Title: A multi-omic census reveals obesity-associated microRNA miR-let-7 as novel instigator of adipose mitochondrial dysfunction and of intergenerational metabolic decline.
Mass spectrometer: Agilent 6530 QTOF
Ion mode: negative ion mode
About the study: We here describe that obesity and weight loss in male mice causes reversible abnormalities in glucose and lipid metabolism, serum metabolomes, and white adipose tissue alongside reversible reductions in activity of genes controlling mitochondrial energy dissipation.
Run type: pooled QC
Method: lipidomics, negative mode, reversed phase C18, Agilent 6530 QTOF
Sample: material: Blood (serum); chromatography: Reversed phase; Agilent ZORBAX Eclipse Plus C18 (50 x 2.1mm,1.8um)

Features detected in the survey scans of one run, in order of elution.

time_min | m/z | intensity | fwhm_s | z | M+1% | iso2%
3.23 | 430.160 | 1.2e3 | 23 | - | - | -
3.24 | 767.252 | 2.3e3 | 8 | 1 | 36 | -
3.24 | 597.387 | 1.8e3 | 5 | 1 | 44 | -
3.24 | 647.420 | 1.6e3 | 8 | 1 | 57 | -
3.24 | 417.319 | 1.6e3 | 6 | - | - | -
3.24 | 773.268 | 1.6e3 | 9 | - | - | -
3.24 | 461.358 | 1.4e3 | 7 | - | - | -
3.25 | 116.975 | 2.6e3 | 102 | - | - | -
3.25 | 375.181 | 1.4e3 | 24 | - | - | -
3.25 | 500.233 | 1.3e3 | 5 | - | - | -
3.26 | 253.034 | 1.6e3 | 2 | - | - | -
3.27 | 277.192 | 1.6e3 | 6 | - | - | -
3.27 | 225.014 | 1.4e3 | 4 | - | - | -
3.27 | 715.473 | 1.3e3 | 7 | - | - | -
3.27 | 359.002 | 1.1e3 | 19 | - | - | -
3.27 | 338.238 | 1.3e3 | 4 | - | - | -
3.29 | 195.087 | 1.5e3 | 4 | - | - | -
3.29 | 311.173 | 1.5e3 | 14 | - | - | -
3.29 | 632.456 | 1.1e3 | 6 | - | - | -
3.29 | 138.025 | 1.1e3 | 18 | - | - | -
3.30 | 421.158 | 2.5e3 | 4 | - | - | -
3.30 | 634.473 | 2.1e3 | 7 | - | - | -
3.30 | 234.979 | 1.1e3 | 21 | - | - | -
3.31 | 225.009 | 1.5e3 | 5 | - | - | -
3.31 | 300.015 | 1.3e3 | 14 | - | - | -
3.31 | 536.384 | 1.2e3 | 6 | - | - | -
3.32 | 437.272 | 1.2e3 | 6 | - | - | -
3.32 | 431.176 | 1.1e3 | 4 | - | - | -
3.33 | 544.387 | 1.7e3 | 5 | - | - | -
3.33 | 233.029 | 1.2e3 | 3 | - | - | -
3.34 | 223.145 | 1.5e3 | 14 | - | - | -
3.35 | 446.253 | 2.2e3 | 2 | - | - | -
3.35 | 607.425 | 2.2e3 | 4 | - | - | -
3.35 | 325.188 | 1.1e3 | 10 | - | - | -
3.36 | 672.450 | 1.6e3 | 8 | 1 | 63 | -
3.36 | 495.270 | 1.6e3 | 3 | - | - | -
3.36 | 423.151 | 1.6e3 | 19 | - | - | -
3.36 | 790.566 | 1.5e3 | 6 | - | - | -
3.37 | 642.439 | 1.6e3 | 6 | - | - | -
3.37 | 731.474 | 1.4e3 | 7 | - | - | -
3.37 | 209.007 | 1.3e3 | 9 | - | - | -
3.37 | 255.365 | 1.1e3 | 3 | - | - | -
3.38 | 671.452 | 1.8e3 | 6 | - | - | -
3.38 | 475.215 | 1.2e3 | 21 | - | - | -
3.39 | 219.010 | 1.3e3 | 11 | - | - | -
3.39 | 171.099 | 1.2e3 | 11 | - | - | -
3.40 | 305.233 | 1.8e3 | 2 | - | - | -
3.40 | 130.948 | 1.7e3 | 76 | - | - | -
3.41 | 456.998 | 1.2e3 | 12 | - | - | -
3.41 | 687.463 | 1.1e3 | 3 | - | - | -
3.42 | 253.035 | 1.3e3 | 11 | - | - | -
3.42 | 747.470 | 1.3e3 | 9 | - | - | -
3.42 | 614.445 | 1.1e3 | 12 | 1 | 58 | -
3.42 | 446.206 | 2.8e3 | 6 | - | - | -
3.42 | 638.442 | 2.3e3 | 7 | 1 | 44 | -
3.42 | 217.126 | 1.7e3 | 8 | - | - | -
3.42 | 422.142 | 1.7e3 | 21 | - | - | -
3.42 | 401.142 | 1.4e3 | 9 | - | - | -
3.44 | 686.465 | 2.6e3 | 7 | - | - | -
3.44 | 1002.524 | 1.3e3 | 7 | 1 | 60 | -
3.44 | 146.973 | 1.3e3 | 14 | - | - | -
3.44 | 202.038 | 1.1e3 | 13 | - | - | -
3.45 | 471.275 | 1.6e3 | 5 | - | - | -
3.45 | 223.139 | 1.5e3 | 3 | - | - | -
3.45 | 340.131 | 1.2e3 | 6 | - | - | -
3.46 | 225.063 | 1.9e3 | 6 | - | - | -
3.46 | 179.058 | 1.3e3 | 7 | - | - | -
3.46 | 388.034 | 1.2e3 | 18 | - | - | -
3.47 | 165.044 | 1.9e3 | 5 | - | - | -
3.47 | 314.081 | 1.3e3 | 3 | - | - | -
3.48 | 305.228 | 1.7e3 | 3 | - | - | -
3.48 | 203.031 | 1.1e3 | 14 | - | - | -
3.49 | 664.455 | 1.1e3 | 6 | - | - | -
3.49 | 255.367 | 1.1e3 | 10 | - | - | -
3.50 | 101.005 | 2.1e3 | 5 | - | - | -
3.50 | 621.441 | 1.1e3 | 6 | - | - | -
3.51 | 687.456 | 1.8e3 | 6 | 1 | 43 | -
3.51 | 216.937 | 1.1e3 | 17 | - | - | -
3.52 | 296.270 | 1.7e3 | 7 | - | - | -
3.52 | 703.445 | 1.3e3 | 9 | 1 | 39 | -
3.52 | 659.438 | 1.3e3 | 5 | 1 | 56 | -
3.53 | 710.428 | 1.1e3 | 4 | 1 | 61 | -
3.54 | 659.432 | 1.4e3 | 11 | 1 | 49 | 33
3.54 | 738.459 | 1.3e3 | 7 | 1 | 47 | -
3.55 | 195.090 | 1.1e3 | 6 | - | - | -
3.56 | 377.267 | 1.3e3 | 5 | - | - | -
3.56 | 627.428 | 1.9e3 | 7 | - | - | -
3.57 | 291.012 | 2.0e3 | 36 | - | - | -
3.57 | 628.453 | 1.4e3 | 5 | - | - | -
3.57 | 280.983 | 1.1e3 | 29 | - | - | -
3.58 | 239.097 | 2.3e3 | 8 | 1 | 25 | -
3.59 | 233.033 | 1.6e3 | 30 | - | - | -
3.59 | 285.183 | 1.2e3 | 11 | - | - | -
3.61 | 956.973 | 1.1e3 | 2 | - | - | -
3.62 | 700.482 | 3.1e3 | 7 | 1 | 54 | 20
3.62 | 630.477 | 2.6e3 | 6 | 1 | 42 | -
3.63 | 101.004 | 2.1e3 | 5 | - | - | -
3.63 | 217.126 | 1.8e3 | 5 | - | - | -
3.63 | 181.073 | 1.5e3 | 21 | - | - | -
3.64 | 423.316 | 1.5e3 | 6 | 1 | 32 | -
3.64 | 381.233 | 1.1e3 | 11 | - | - | -
3.64 | 233.031 | 1.1e3 | 5 | - | - | -
3.66 | 422.149 | 1.2e3 | 3 | - | - | -
3.66 | 358.285 | 1.1e3 | 5 | - | - | -
3.66 | 155.004 | 1.7e3 | 8 | - | - | -
3.67 | 221.010 | 1.1e3 | 10 | - | - | -
3.69 | 677.437 | 2.0e3 | 6 | 1 | 49 | -
3.70 | 239.093 | 2.4e3 | 4 | - | - | -
3.70 | 792.543 | 1.4e3 | 3 | - | - | -
3.70 | 300.015 | 1.3e3 | 18 | - | - | -
3.70 | 383.319 | 1.1e3 | 20 | - | - | -
3.71 | 351.254 | 2.0e3 | 7 | - | - | -
3.71 | 277.188 | 1.9e3 | 28 | - | - | -
3.71 | 669.459 | 1.6e3 | 6 | 1 | 54 | -
3.71 | 359.001 | 1.4e3 | 31 | - | - | -
3.71 | 321.005 | 1.3e3 | 12 | - | - | -
3.71 | 341.230 | 1.2e3 | 3 | - | - | -
3.71 | 401.141 | 1.1e3 | 9 | - | - | -
3.71 | 368.246 | 2.6e3 | 5 | - | - | -
3.71 | 605.262 | 2.4e3 | 5 | 1 | 35 | -
3.71 | 687.264 | 2.4e3 | 5 | 1 | 40 | -
3.71 | 693.281 | 2.1e3 | 6 | 1 | 42 | -
3.71 | 590.519 | 1.9e3 | 2 | - | - | -
3.71 | 753.523 | 1.8e3 | 4 | 1 | 52 | 27
3.71 | 501.245 | 1.7e3 | 6 | - | - | -
3.71 | 395.282 | 1.6e3 | 5 | - | - | -
3.71 | 463.253 | 1.3e3 | 5 | - | - | -
3.71 | 851.268 | 1.2e3 | 6 | 1 | 44 | -
3.71 | 835.532 | 1.2e3 | 4 | 1 | 53 | -
3.71 | 433.255 | 1.1e3 | 6 | - | - | -
3.72 | 612.468 | 2.6e3 | 7 | 1 | 41 | -
3.72 | 305.222 | 2.1e3 | 14 | - | - | -
3.72 | 227.205 | 1.9e3 | 48 | - | - | -
3.72 | 283.039 | 1.6e3 | 19 | - | - | -
3.72 | 769.267 | 1.4e3 | 6 | 1 | 48 | -
3.73 | 217.121 | 1.8e3 | 3 | - | - | -
3.73 | 775.283 | 1.4e3 | 6 | - | - | -
3.73 | 831.509 | 1.2e3 | 6 | - | - | -
3.74 | 533.309 | 1.8e3 | 4 | 1 | 41 | -
3.74 | 253.035 | 1.4e3 | 9 | - | - | -
3.74 | 983.019 | 1.1e3 | 4 | - | - | -
3.74 | 266.154 | 1.1e3 | 29 | - | - | -
3.75 | 224.029 | 2.7e3 | 63 | - | - | -
3.76 | 425.307 | 2.9e3 | 4 | 1 | 32 | -
3.76 | 306.032 | 1.8e3 | 4 | - | - | -
3.76 | 311.172 | 1.5e3 | 10 | - | - | -
3.77 | 333.283 | 2.4e3 | 10 | - | - | -
3.77 | 227.133 | 2.0e3 | 3 | - | - | -
3.77 | 335.037 | 1.4e3 | 11 | - | - | -
3.77 | 1004.541 | 1.3e3 | 10 | - | - | -
3.78 | 253.033 | 1.1e3 | 4 | - | - | -
3.78 | 794.555 | 1.1e3 | 7 | - | - | -
3.79 | 645.510 | 2.2e3 | 5 | 1 | 43 | -
3.79 | 583.401 | 1.3e3 | 6 | - | - | -
3.79 | 340.129 | 1.1e3 | 11 | - | - | -
3.80 | 217.126 | 1.7e3 | 3 | - | - | -
3.80 | 792.579 | 1.5e3 | 4 | 1 | 71 | -
3.80 | 778.517 | 2.0e3 | 4 | 1 | 41 | 26
3.80 | 762.512 | 1.3e3 | 4 | - | - | -
3.81 | 101.007 | 1.9e3 | 18 | - | - | -
3.81 | 138.024 | 1.7e3 | 75 | - | - | -
3.81 | 325.314 | 1.2e3 | 4 | - | - | -
3.83 | 673.451 | 1.3e3 | 8 | - | - | -
3.84 | 752.473 | 1.2e3 | 7 | 1 | 49 | -
3.85 | 855.505 | 1.7e3 | 10 | - | - | -
3.85 | 555.293 | 1.4e3 | 6 | - | - | -
3.86 | 389.295 | 2.4e3 | 75 | - | - | -
3.87 | 791.021 | 1.1e3 | 45 | - | - | -
3.88 | 807.504 | 2.0e3 | 5 | 1 | 50 | -
3.88 | 146.976 | 1.2e3 | 11 | - | - | -
3.90 | 714.504 | 2.6e3 | 6 | 1 | 52 | -
3.90 | 685.395 | 1.2e3 | 6 | - | - | -
3.91 | 606.364 | 1.2e3 | 4 | 1 | 45 | -
3.91 | 657.363 | 1.1e3 | 5 | - | - | -
3.93 | 300.012 | 1.2e3 | 3 | - | - | -
3.94 | 738.509 | 2.4e3 | 9 | 1 | 56 | -
3.94 | 121.035 | 1.6e3 | 103 | - | - | -
3.95 | 633.037 | 2.1e3 | 23 | - | - | -
3.95 | 359.299 | 1.8e3 | 5 | - | - | -
3.95 | 762.508 | 1.6e3 | 6 | 1 | 66 | -
3.95 | 874.590 | 2.9e3 | 6 | 1 | 51 | 27
3.95 | 709.022 | 1.9e3 | 51 | 1 | 31 | -
3.95 | 283.039 | 1.4e3 | 20 | - | - | -
3.95 | 715.039 | 1.4e3 | 22 | - | - | -
3.96 | 225.012 | 1.6e3 | 5 | - | - | -
3.96 | 240.065 | 1.3e3 | 5 | - | - | -
3.96 | 956.976 | 1.2e3 | 72 | - | - | -
3.97 | 313.082 | 1.9e3 | 5 | - | - | -
3.97 | 455.016 | 1.2e3 | 9 | - | - | -
3.97 | 616.475 | 1.2e3 | 3 | - | - | -
3.98 | 621.004 | 1.5e3 | 77 | - | - | -
3.98 | 277.187 | 1.4e3 | 3 | - | - | -
3.98 | 362.985 | 1.1e3 | 38 | - | - | -
3.99 | 165.046 | 1.3e3 | 7 | - | - | -
4.00 | 703.006 | 1.5e3 | 52 | - | - | -
4.00 | 616.481 | 1.4e3 | 7 | - | - | -
4.00 | 388.034 | 1.3e3 | 38 | - | - | -
4.00 | 203.033 | 1.3e3 | 27 | - | - | -
4.00 | 815.554 | 1.2e3 | 6 | - | - | -
4.00 | 627.020 | 2.9e3 | 79 | - | - | -
